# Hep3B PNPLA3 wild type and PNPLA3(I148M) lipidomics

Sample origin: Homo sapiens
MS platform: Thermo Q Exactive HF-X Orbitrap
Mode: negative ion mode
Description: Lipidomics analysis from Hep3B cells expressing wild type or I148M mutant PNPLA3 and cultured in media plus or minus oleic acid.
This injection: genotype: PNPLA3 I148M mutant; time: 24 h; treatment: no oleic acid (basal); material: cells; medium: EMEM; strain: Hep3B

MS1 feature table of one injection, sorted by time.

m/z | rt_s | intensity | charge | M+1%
1518.1194 | 637 | 2.5e5 | 1 | 80
747.9600 | 637 | 1.9e5 | 1 | 62
742.6330 | 637 | 1.8e5 | - | -
835.5321 | 637 | 1.3e5 | - | -
1511.0946 | 637 | 1.2e5 | 1 | 73
831.5280 | 637 | 1.1e5 | - | -
1503.1113 | 637 | 8.1e4 | 1 | 102
741.6466 | 638 | 2.4e5 | - | -
214.4662 | 638 | 2.3e5 | - | -
747.9199 | 638 | 1.4e5 | - | -
754.5760 | 638 | 1.0e5 | - | -
862.5482 | 638 | 9.4e4 | - | -
1580.0939 | 638 | 7.9e4 | - | -
688.4956 | 638 | 7.7e4 | - | -
534.4887 | 638 | 3.4e5 | 1 | 35
748.4889 | 638 | 1.3e5 | - | -
597.4853 | 639 | 1.8e5 | 1 | 39
1025.2543 | 639 | 1.1e5 | - | -
570.4657 | 639 | 1.1e5 | - | -
864.5778 | 639 | 9.8e4 | - | -
666.5331 | 639 | 8.9e4 | - | -
1553.1257 | 640 | 2.9e5 | 1 | 87
482.3354 | 640 | 9.5e4 | - | -
1621.1137 | 640 | 9.0e4 | - | -
981.5221 | 640 | 6.1e4 | - | -
854.5754 | 641 | 1.8e5 | - | -
986.5348 | 641 | 9.8e4 | - | -
210.8836 | 641 | 8.4e4 | - | -
820.5708 | 642 | 1.4e5 | - | -
843.3749 | 642 | 4.9e4 | - | -
1656.1202 | 643 | 1.4e5 | 1 | 139
1556.0871 | 644 | 3.6e5 | - | -
815.6512 | 644 | 2.2e5 | 1 | 62
978.7712 | 644 | 7.9e4 | - | -
771.5181 | 645 | 2.9e5 | - | -
686.4773 | 645 | 2.2e5 | - | -
743.5953 | 645 | 1.5e5 | - | -
1488.1661 | 645 | 1.2e5 | - | -
474.2861 | 645 | 1.1e5 | - | -
761.6053 | 645 | 1.0e5 | - | -
553.3374 | 645 | 9.5e4 | - | -
728.6031 | 645 | 7.0e4 | - | -
365.3424 | 645 | 2.9e5 | 1 | 36
795.5185 | 645 | 2.8e5 | - | -
722.6169 | 645 | 2.3e5 | 1 | 51
1453.0939 | 645 | 2.2e5 | 1 | 88
242.1760 | 645 | 1.4e5 | - | -
914.5775 | 645 | 1.2e5 | - | -
504.3547 | 645 | 1.1e5 | - | -
1559.0982 | 645 | 9.7e4 | - | -
313.2383 | 645 | 8.9e4 | - | -
545.3466 | 645 | 8.6e4 | - | -
294.1790 | 645 | 7.0e4 | - | -
659.4656 | 646 | 3.6e5 | 1 | 34
796.5149 | 646 | 3.5e5 | - | -
505.3507 | 646 | 3.3e5 | 1 | 30
1557.0909 | 646 | 3.3e5 | - | -
560.2286 | 646 | 3.0e5 | - | -
473.3441 | 646 | 2.9e5 | - | -
732.4969 | 646 | 1.9e5 | - | -
511.3256 | 646 | 1.4e5 | - | -
297.1623 | 646 | 1.2e5 | - | -
329.2332 | 646 | 1.0e5 | - | -
519.3470 | 646 | 9.7e4 | - | -
315.2538 | 646 | 9.7e4 | - | -
474.3640 | 646 | 9.4e4 | - | -
1525.0494 | 646 | 7.1e4 | - | -
311.1685 | 647 | 3.6e5 | 1 | 25
475.3597 | 647 | 3.2e5 | - | -
719.5864 | 647 | 3.1e5 | 1 | 48
781.6308 | 647 | 2.8e5 | - | -
557.2288 | 647 | 2.7e5 | - | -
325.1841 | 647 | 2.5e5 | - | -
455.4106 | 647 | 2.3e5 | - | -
439.4154 | 647 | 2.2e5 | - | -
479.3512 | 647 | 2.2e5 | - | -
531.3504 | 647 | 2.1e5 | - | -
559.2275 | 647 | 1.9e5 | - | -
754.5411 | 647 | 1.7e5 | - | -
297.1527 | 647 | 1.6e5 | - | -
1489.1700 | 647 | 1.6e5 | - | -
425.4002 | 647 | 1.6e5 | - | -
453.4311 | 647 | 1.5e5 | - | -
748.6073 | 647 | 1.2e5 | - | -
724.4931 | 647 | 1.2e5 | - | -
831.6474 | 647 | 1.2e5 | - | -
886.5063 | 647 | 9.4e4 | - | -
797.5328 | 648 | 3.3e5 | 1 | 56
483.4416 | 648 | 2.0e5 | 1 | 50
565.2301 | 648 | 1.8e5 | - | -
785.6475 | 648 | 1.7e5 | - | -
735.5815 | 648 | 1.7e5 | - | -
745.5052 | 648 | 1.7e5 | - | -
806.5403 | 648 | 1.7e5 | - | -
397.3685 | 648 | 1.4e5 | - | -
411.3840 | 648 | 1.3e5 | - | -
709.4815 | 648 | 1.2e5 | - | -
750.1418 | 648 | 1.2e5 | - | -
473.2824 | 649 | 3.5e5 | - | -
1462.0703 | 649 | 3.2e5 | 1 | 89
830.5990 | 649 | 1.8e5 | - | -
822.5309 | 649 | 1.8e5 | - | -
264.9343 | 649 | 1.3e5 | - | -
880.4876 | 649 | 1.2e5 | - | -
648.4821 | 650 | 2.8e5 | - | -
756.4112 | 650 | 2.6e5 | - | -
898.4825 | 650 | 2.3e5 | - | -
1568.0670 | 650 | 1.8e5 | 1 | 132
1582.1035 | 650 | 1.3e5 | - | -
763.8989 | 650 | 1.2e5 | - | -
737.5817 | 650 | 7.8e4 | - | -
481.3325 | 651 | 2.2e5 | - | -
244.9853 | 651 | 8.4e4 | - | -
892.4655 | 653 | 2.5e5 | - | -
864.5751 | 653 | 1.7e5 | - | -
750.9082 | 653 | 1.5e5 | - | -
1552.0364 | 654 | 2.4e5 | 1 | 88
713.5604 | 654 | 2.4e5 | - | -
783.9055 | 655 | 2.2e5 | - | -
302.8302 | 656 | 1.6e5 | - | -
912.5192 | 656 | 1.5e5 | - | -
1583.1079 | 656 | 1.4e5 | - | -
1576.0772 | 657 | 2.8e5 | 1 | 103
793.5344 | 657 | 2.6e5 | - | -
1485.0843 | 657 | 2.1e5 | - | -
887.5575 | 658 | 2.4e5 | - | -
455.4105 | 658 | 1.8e5 | - | -
1508.9825 | 658 | 1.7e5 | - | -
777.9415 | 660 | 2.9e5 | - | -
1570.0841 | 660 | 2.3e5 | 1 | 94
1546.0863 | 660 | 2.2e5 | 1 | 70
1642.1007 | 660 | 2.9e5 | - | -
776.3892 | 660 | 2.4e5 | - | -
761.5334 | 661 | 3.3e5 | - | -
840.5736 | 664 | 3.1e5 | 1 | 52
833.5279 | 664 | 2.7e5 | - | -
1626.0929 | 664 | 2.4e5 | - | -
206.6454 | 664 | 1.8e5 | - | -
206.6401 | 664 | 1.7e5 | - | -
768.5465 | 665 | 2.6e5 | - | -
956.5199 | 665 | 2.2e5 | - | -
776.6767 | 666 | 2.2e5 | - | -
819.6777 | 666 | 2.1e5 | - | -
1635.1421 | 667 | 2.5e5 | - | -
685.4814 | 667 | 2.2e5 | - | -
214.1343 | 667 | 1.2e5 | - | -
836.5809 | 667 | 1.1e5 | - | -
777.1425 | 668 | 1.5e5 | - | -
756.4789 | 669 | 3.4e5 | - | -
935.5958 | 669 | 2.9e5 | 1 | 54
920.5650 | 670 | 3.0e5 | 1 | 75
302.8294 | 670 | 1.5e5 | - | -
907.5079 | 670 | 1.5e5 | - | -
783.6399 | 670 | 1.4e5 | - | -
1446.0527 | 671 | 3.6e5 | 1 | 78
860.5452 | 671 | 3.1e5 | - | -
856.5107 | 671 | 2.4e5 | - | -
1634.1361 | 671 | 2.0e5 | - | -
753.5319 | 671 | 1.7e5 | - | -
1566.0708 | 672 | 3.1e5 | 1 | 111
853.6280 | 672 | 1.5e5 | - | -
1577.0694 | 672 | 1.0e5 | - | -
770.5790 | 673 | 1.8e5 | - | -
1594.0966 | 673 | 1.6e5 | - | -
873.5505 | 674 | 3.6e5 | - | -
792.5551 | 674 | 3.4e5 | - | -
1429.0095 | 674 | 2.0e5 | - | -
733.6843 | 674 | 1.7e5 | - | -
689.5592 | 674 | 1.3e5 | - | -
248.9602 | 674 | 2.9e5 | - | -
852.5014 | 675 | 2.7e5 | - | -
701.5851 | 675 | 2.0e5 | - | -
1501.0131 | 675 | 1.9e5 | - | -
783.4984 | 675 | 1.8e5 | - | -
1428.0051 | 676 | 1.7e5 | - | -
732.6957 | 677 | 3.7e5 | - | -
821.5347 | 678 | 3.3e5 | - | -
899.5659 | 678 | 3.2e5 | - | -
303.2330 | 678 | 1.5e5 | - | -
802.1350 | 679 | 2.2e5 | - | -
481.3323 | 680 | 1.7e5 | - | -
232.9314 | 680 | 3.5e5 | - | -
221.3935 | 680 | 2.7e5 | - | -
221.6440 | 681 | 2.2e5 | - | -
765.9061 | 681 | 1.9e5 | - | -
200.6452 | 681 | 1.6e5 | - | -
758.3995 | 682 | 3.0e5 | - | -
770.7225 | 682 | 2.6e5 | - | -
302.8314 | 682 | 2.5e5 | - | -
221.6386 | 682 | 2.2e5 | - | -
727.6456 | 682 | 2.1e5 | - | -
765.1325 | 682 | 1.8e5 | - | -
1669.1215 | 683 | 3.8e5 | 1 | 75
762.6006 | 683 | 3.3e5 | 1 | 51
744.5452 | 683 | 2.9e5 | - | -
894.4826 | 683 | 2.4e5 | 1 | 64
809.2277 | 683 | 1.8e5 | - | -
200.6402 | 683 | 1.5e5 | - | -
1513.0461 | 684 | 3.6e5 | 1 | 97
848.5449 | 684 | 2.5e5 | - | -
325.1843 | 684 | 1.9e5 | - | -
222.8776 | 684 | 1.6e5 | - | -
1548.0949 | 685 | 3.1e5 | 1 | 127
1587.1388 | 685 | 2.6e5 | - | -
701.5840 | 685 | 1.9e5 | - | -
226.9781 | 685 | 1.3e5 | - | -
214.4631 | 686 | 2.9e5 | - | -
1505.0769 | 687 | 2.9e5 | 1 | 89
788.5260 | 687 | 2.4e5 | - | -
800.5454 | 687 | 1.7e5 | - | -
1585.1237 | 687 | 1.5e5 | - | -
1536.1133 | 687 | 1.1e5 | - | -
1480.0408 | 688 | 1.7e5 | - | -
819.5522 | 688 | 1.2e5 | - | -
1446.0501 | 688 | 1.2e5 | 1 | 83
815.5098 | 688 | 2.8e5 | - | -
932.5183 | 688 | 1.8e5 | - | -
851.5640 | 688 | 1.8e5 | - | -
858.5268 | 688 | 1.7e5 | - | -
1508.0787 | 688 | 9.3e4 | - | -
777.6321 | 689 | 2.3e5 | - | -
894.5480 | 689 | 1.6e5 | - | -
1588.1411 | 689 | 1.3e5 | - | -
200.8914 | 689 | 6.5e4 | - | -
938.5353 | 690 | 1.4e5 | - | -
708.9755 | 690 | 1.2e5 | - | -
844.4667 | 691 | 1.8e5 | - | -
1430.0197 | 691 | 1.2e5 | - | -
720.1077 | 691 | 1.1e5 | - | -
214.1346 | 692 | 1.6e5 | - | -
680.4864 | 692 | 7.6e4 | - | -
1499.0869 | 693 | 2.8e5 | 1 | 50
1456.0363 | 693 | 1.3e5 | 1 | 121
1525.1020 | 693 | 1.3e5 | - | -
784.5042 | 693 | 1.1e5 | - | -
397.3687 | 693 | 1.1e5 | - | -
939.5385 | 693 | 9.7e4 | - | -
297.1530 | 693 | 8.5e4 | - | -
236.1051 | 693 | 8.2e4 | - | -
1567.0743 | 693 | 8.1e4 | - | -
1528.0463 | 693 | 7.7e4 | - | -
300.0965 | 693 | 6.4e4 | - | -
1568.0892 | 694 | 1.8e5 | 1 | 94
736.5839 | 694 | 1.1e5 | - | -
743.5948 | 694 | 9.9e4 | - | -
958.5332 | 694 | 9.6e4 | - | -
221.1544 | 694 | 8.7e4 | - | -
861.5952 | 694 | 6.0e4 | - | -
242.1760 | 694 | 5.6e4 | - | -
878.5158 | 695 | 2.0e5 | 1 | 49
742.6316 | 695 | 1.2e5 | - | -
1542.0716 | 695 | 1.1e5 | 1 | 85
216.8792 | 695 | 7.0e4 | - | -
329.0325 | 695 | 6.5e4 | - | -
870.4814 | 695 | 1.5e5 | 1 | 56
812.5797 | 695 | 8.1e4 | - | -
673.4810 | 695 | 7.8e4 | - | -
220.8771 | 695 | 6.9e4 | - | -
817.2963 | 695 | 6.0e4 | - | -
1576.0539 | 695 | 5.7e4 | - | -
1552.0566 | 696 | 2.0e5 | 1 | 75
876.4990 | 696 | 1.5e5 | - | -
894.4839 | 696 | 1.4e5 | - | -
1594.1001 | 696 | 1.3e5 | - | -
740.1644 | 696 | 1.2e5 | - | -
734.6891 | 696 | 1.2e5 | - | -
740.8994 | 696 | 1.1e5 | - | -
723.4980 | 696 | 1.0e5 | - | -
778.6371 | 696 | 9.6e4 | - | -
719.5862 | 696 | 8.8e4 | - | -
890.5905 | 696 | 8.6e4 | 1 | 72
803.8458 | 696 | 6.7e4 | - | -
269.2122 | 696 | 4.6e4 | - | -
1482.0509 | 697 | 1.7e5 | 1 | 97
900.4984 | 697 | 1.4e5 | - | -
411.3843 | 697 | 1.1e5 | - | -
226.9781 | 697 | 7.7e4 | - | -
876.5736 | 697 | 7.3e4 | - | -
831.6485 | 697 | 6.9e4 | - | -
407.1686 | 697 | 6.1e4 | - | -
211.0971 | 697 | 5.8e4 | - | -
933.5230 | 697 | 5.5e4 | - | -
864.5769 | 698 | 3.0e5 | - | -
841.5286 | 698 | 1.2e5 | - | -
780.5192 | 698 | 1.0e5 | - | -
824.4855 | 698 | 8.1e4 | - | -
836.4964 | 698 | 7.5e4 | - | -
454.4346 | 698 | 7.1e4 | - | -
814.5020 | 698 | 6.5e4 | - | -
1578.0749 | 698 | 6.3e4 | - | -
440.4190 | 698 | 5.5e4 | - | -
232.9312 | 698 | 4.7e4 | - | -
858.5269 | 699 | 1.8e5 | 1 | 49
1595.1079 | 699 | 1.0e5 | - | -
748.6164 | 699 | 7.1e4 | - | -
313.2385 | 699 | 6.4e4 | - | -
860.5855 | 699 | 6.3e4 | - | -
744.5980 | 699 | 5.7e4 | - | -
841.5793 | 701 | 3.3e5 | - | -
1493.1265 | 701 | 8.7e4 | - | -
249.9635 | 701 | 6.3e4 | - | -
1555.1672 | 703 | 1.6e5 | 1 | 77
1563.1308 | 703 | 1.1e5 | 1 | 53
499.4360 | 703 | 6.3e4 | - | -
1589.1483 | 703 | 6.0e4 | - | -
329.2335 | 703 | 4.9e4 | - | -
927.5624 | 703 | 1.8e5 | 1 | 45
1517.1447 | 703 | 1.3e5 | 1 | 72
787.5739 | 703 | 8.8e4 | - | -
734.5351 | 703 | 7.5e4 | - | -
1550.2114 | 704 | 2.7e5 | 1 | 80
791.0825 | 704 | 1.2e5 | - | -
203.0597 | 704 | 6.9e4 | - | -
933.5796 | 705 | 1.8e5 | 1 | 56
1529.1460 | 705 | 1.4e5 | 1 | 57
795.5894 | 705 | 1.1e5 | - | -
485.0000 | 705 | 9.4e4 | - | -
995.5491 | 705 | 8.9e4 | - | -
824.5455 | 706 | 3.7e5 | 1 | 54
1581.1807 | 706 | 2.6e5 | 1 | 111
797.2012 | 706 | 1.2e5 | - | -
798.0328 | 706 | 9.8e4 | - | -
1544.1717 | 707 | 2.8e5 | 1 | 50
804.2073 | 707 | 1.4e5 | - | -
904.6071 | 707 | 1.2e5 | - | -
798.0069 | 707 | 1.1e5 | - | -
676.4922 | 707 | 9.5e4 | - | -
821.6689 | 707 | 9.3e4 | - | -
1539.1313 | 707 | 6.9e4 | - | -
868.6002 | 707 | 5.8e4 | - | -
758.5793 | 708 | 1.0e5 | - | -
920.5645 | 709 | 2.1e5 | - | -
1612.1493 | 709 | 1.8e5 | 1 | 85
829.0052 | 709 | 9.4e4 | - | -
835.5728 | 709 | 8.7e4 | - | -
1638.1641 | 709 | 8.3e4 | - | -
207.1442 | 709 | 7.4e4 | - | -
1605.1845 | 709 | 5.6e4 | - | -
912.5321 | 709 | 5.5e4 | - | -
207.0884 | 709 | 4.9e4 | - | -
822.6599 | 709 | 4.9e4 | - | -
650.4975 | 709 | 1.8e5 | 1 | 41
823.5495 | 709 | 1.8e5 | - | -
1536.1120 | 709 | 1.7e5 | 1 | 90
926.5357 | 709 | 1.6e5 | - | -
964.5509 | 709 | 1.2e5 | 1 | 49
958.5341 | 709 | 9.7e4 | - | -
789.5386 | 709 | 9.4e4 | - | -
1598.1359 | 709 | 9.1e4 | 1 | 78
784.1221 | 709 | 8.7e4 | - | -
828.1472 | 709 | 8.6e4 | - | -
829.0225 | 709 | 7.6e4 | - | -
207.1491 | 709 | 7.1e4 | - | -
1611.1481 | 709 | 6.9e4 | - | -
742.6324 | 709 | 5.9e4 | - | -
300.0963 | 709 | 5.7e4 | - | -
731.5418 | 710 | 3.0e5 | 1 | 35
1543.1641 | 710 | 2.7e5 | - | -
828.1290 | 710 | 9.6e4 | - | -
1562.1298 | 710 | 8.8e4 | - | -
790.1426 | 710 | 8.0e4 | - | -
790.1601 | 711 | 9.9e4 | - | -
790.9788 | 711 | 9.3e4 | - | -
780.5345 | 711 | 6.1e4 | - | -
769.5586 | 712 | 2.8e5 | - | -
1574.1340 | 712 | 2.7e5 | 1 | 103
921.5676 | 712 | 1.2e5 | - | -
1600.1493 | 712 | 1.1e5 | 1 | 107
1099.2721 | 712 | 1.0e5 | - | -
790.9612 | 712 | 8.5e4 | - | -
1493.1252 | 712 | 7.6e4 | - | -
853.6280 | 712 | 7.4e4 | - | -
708.5455 | 713 | 2.2e5 | - | -
1100.2719 | 713 | 1.4e5 | 1 | 105
920.5171 | 713 | 1.1e5 | 1 | 69
223.0280 | 713 | 9.5e4 | - | -
787.5982 | 713 | 9.2e4 | - | -
455.4105 | 713 | 8.8e4 | - | -
735.5173 | 713 | 5.6e4 | - | -
214.4651 | 714 | 1.8e5 | - | -
790.6272 | 714 | 1.6e5 | - | -
810.5666 | 714 | 1.5e5 | - | -
862.5961 | 714 | 1.1e5 | - | -
797.0782 | 714 | 9.0e4 | - | -
468.4509 | 714 | 4.3e4 | - | -
849.5495 | 715 | 3.0e5 | - | -
807.5517 | 715 | 8.7e4 | - | -
875.5639 | 715 | 2.5e5 | - | -
922.5790 | 715 | 2.2e5 | - | -
1548.1054 | 715 | 1.9e5 | 1 | 113
241.9960 | 715 | 1.1e5 | - | -
1525.1039 | 715 | 1.0e5 | - | -
870.4815 | 715 | 8.7e4 | - | -
220.8769 | 715 | 5.8e4 | - | -
297.1621 | 715 | 5.6e4 | - | -
1510.0855 | 716 | 2.4e5 | 1 | 102
1506.0536 | 716 | 1.2e5 | 1 | 102
1486.0838 | 716 | 1.0e5 | 1 | 87
794.5722 | 717 | 2.2e5 | 1 | 47
764.9189 | 717 | 1.4e5 | - | -
